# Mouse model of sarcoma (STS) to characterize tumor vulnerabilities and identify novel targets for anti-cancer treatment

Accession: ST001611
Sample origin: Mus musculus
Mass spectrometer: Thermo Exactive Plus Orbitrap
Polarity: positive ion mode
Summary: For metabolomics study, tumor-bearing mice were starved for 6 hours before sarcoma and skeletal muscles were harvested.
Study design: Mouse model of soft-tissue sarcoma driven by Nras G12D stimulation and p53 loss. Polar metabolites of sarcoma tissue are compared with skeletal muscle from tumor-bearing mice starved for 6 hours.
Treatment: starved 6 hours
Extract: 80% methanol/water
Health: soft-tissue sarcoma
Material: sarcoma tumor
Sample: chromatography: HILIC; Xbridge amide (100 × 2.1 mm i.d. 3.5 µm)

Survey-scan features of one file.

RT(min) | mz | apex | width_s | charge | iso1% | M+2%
9.77 | 127.039 | 4.5e4 | 68 | - | - | -
9.77 | 243.027 | 4.2e4 | 64 | - | - | -
9.77 | 173.021 | 2.5e4 | 53 | - | - | -
9.77 | 261.037 | 2.2e4 | 64 | - | - | -
9.77 | 132.082 | 2.1e4 | 53 | - | - | -
9.80 | 137.046 | 5.8e4 | 73 | - | - | -
9.87 | 266.160 | 2.8e4 | 14 | - | - | -
9.90 | 128.071 | 3.8e5 | 29 | - | - | -
9.90 | 118.090 | 2.2e4 | 25 | - | - | -
9.92 | 161.104 | 2.3e4 | 29 | - | - | -
9.95 | 110.071 | 2.2e5 | 72 | 1 | 7 | -
9.95 | 195.969 | 2.2e4 | 63 | - | - | -
9.97 | 170.093 | 2.7e5 | 30 | - | - | -
9.97 | 147.077 | 3.7e4 | 103 | - | - | -
10.05 | 179.040 | 3.5e4 | 56 | - | - | -
10.11 | 258.663 | 2.4e4 | 14 | 2 | 31 | -
10.13 | 118.035 | 4.1e4 | 42 | - | - | -
10.13 | 137.030 | 2.1e4 | 39 | - | - | -
10.16 | 118.083 | 2.4e4 | 36 | - | - | -
10.19 | 123.055 | 4.1e5 | 8 | - | - | -
10.19 | 124.025 | 4.1e5 | 11 | - | - | -
10.21 | 162.043 | 3.2e4 | 57 | - | - | -
10.21 | 195.018 | 2.2e4 | 57 | - | - | -
10.24 | 323.135 | 1.4e5 | 9 | 1 | 10 | -
10.24 | 134.997 | 1.3e5 | 37 | - | - | -
10.24 | 339.109 | 1.0e5 | 11 | - | - | -
10.24 | 221.150 | 3.9e4 | 30 | - | - | -
10.24 | 151.080 | 3.4e4 | 9 | - | - | -
10.24 | 121.017 | 2.3e4 | 52 | - | - | -
10.26 | 118.082 | 2.4e4 | 59 | - | - | -
10.29 | 160.046 | 2.2e5 | 59 | 1 | 12 | -
10.32 | 124.025 | 4.5e5 | 6 | - | - | -
10.32 | 214.647 | 7.0e4 | 12 | 2 | 18 | -
10.34 | 243.158 | 3.2e4 | 12 | - | - | -
10.37 | 176.023 | 4.7e4 | 57 | - | - | -
10.39 | 172.108 | 2.1e4 | 21 | - | - | -
10.41 | 123.594 | 4.2e5 | 14 | - | - | -
10.41 | 268.163 | 1.4e5 | 12 | 1 | 11 | -
10.41 | 247.179 | 1.0e5 | 16 | - | - | -
10.41 | 284.137 | 8.6e4 | 12 | 1 | 12 | -
